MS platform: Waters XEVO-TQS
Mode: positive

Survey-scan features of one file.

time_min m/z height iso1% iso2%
11.20 562.001 9.1e6 - -
11.20 610.137 8.4e6 - -
11.20 326.626 8.1e6 - -
11.20 628.187 7.7e6 - -
11.25 562.705 9.6e6 - -
11.25 474.626 9.5e6 - -
11.25 570.643 8.1e6 - -
11.30 518.602 1.1e7 - -
11.30 518.666 9.1e6 - -
11.36 562.642 1.0e7 - -
11.36 533.645 8.0e6 - -
11.41 665.696 1.0e7 - -
11.41 473.922 1.0e7 - -
11.41 474.562 9.8e6 - -
11.41 430.329 7.5e6 - -
11.46 798.639 9.7e6 - -
11.57 496.326 1.3e7 - -
11.57 496.454 1.1e7 - -
11.57 388.592 9.7e6 - -
11.57 517.898 9.3e6 - -
11.62 460.608 8.9e6 - -
11.62 446.525 7.8e6 - -
11.67 516.746 1.0e7 - -
11.67 473.986 1.0e7 - -
11.73 488.005 8.7e6 - -
11.78 628.635 9.3e6 - -
11.78 518.090 9.1e6 - -
11.83 583.893 8.4e6 - -
11.88 528.524 1.1e7 - -
11.88 528.652 9.1e6 - -
11.88 622.746 8.3e6 - -
11.94 628.379 1.2e7 - -
11.94 528.460 1.1e7 - -
11.94 628.315 9.7e6 - -
11.99 518.154 1.3e7 - -
11.99 628.123 9.0e6 - -
12.15 666.720 8.6e6 - -
12.20 460.159 1.0e7 - -
12.25 430.329 8.9e6 - -
12.31 518.474 1.1e7 - -
12.31 540.686 1.0e7 - -
12.31 540.750 9.8e6 - -
12.31 628.699 9.2e6 - -
12.31 516.746 8.5e6 - -
12.31 539.918 8.3e6 - -
12.36 496.646 1.1e7 - -
12.36 628.315 9.5e6 - -
12.36 570.195 8.3e6 - -
12.36 599.127 7.9e6 - -
12.41 570.515 9.0e6 - -
12.46 754.538 8.7e6 - -
12.52 474.114 1.1e7 - -
12.52 334.820 9.0e6 - -
12.57 180.727 1.3e7 - -
12.57 139.497 1.1e7 - -
12.57 798.447 8.7e6 - -
12.62 140.329 1.3e7 - -
12.62 578.708 1.0e7 - -
12.62 540.814 1.0e7 - -
12.67 181.239 1.3e7 - -
12.67 584.917 1.1e7 - -
12.67 562.065 9.8e6 - -
12.67 528.140 9.6e6 - -
12.67 584.981 9.0e6 - -
12.67 570.579 8.8e6 - -
12.73 628.123 8.3e6 - -
12.78 517.898 8.4e6 - -
12.78 528.652 8.4e6 - -
12.83 496.198 1.0e7 - -
12.83 474.562 1.0e7 - -
12.83 628.251 9.2e6 - -
12.83 622.746 9.2e6 - -
12.89 180.983 1.6e7 - -
12.89 401.779 1.1e7 - -
12.89 539.854 1.1e7 - -
12.89 606.168 9.7e6 - -
12.89 325.921 9.3e6 - -
12.89 518.602 9.2e6 - -
12.89 488.005 9.1e6 - -
12.94 180.599 1.1e7 - -
12.94 628.507 1.0e7 - -
12.94 628.635 9.2e6 - -
12.99 496.454 1.0e7 - -
12.99 562.001 8.7e6 - -
12.99 460.608 8.7e6 - -
13.04 528.588 1.2e7 - -
13.04 326.626 9.7e6 - -
13.04 754.474 9.4e6 - -
13.10 181.303 1.0e7 - -
13.10 570.131 8.8e6 - -
13.10 628.827 8.7e6 - -
13.10 628.699 8.6e6 - -
13.15 180.791 1.3e7 - -
13.15 628.443 8.7e6 - -
13.20 540.750 1.1e7 - -
13.20 798.511 9.9e6 - -
13.25 518.026 9.5e6 - -
13.25 583.829 9.0e6 - -
13.25 488.325 7.8e6 - -
13.36 446.461 1.1e7 - -
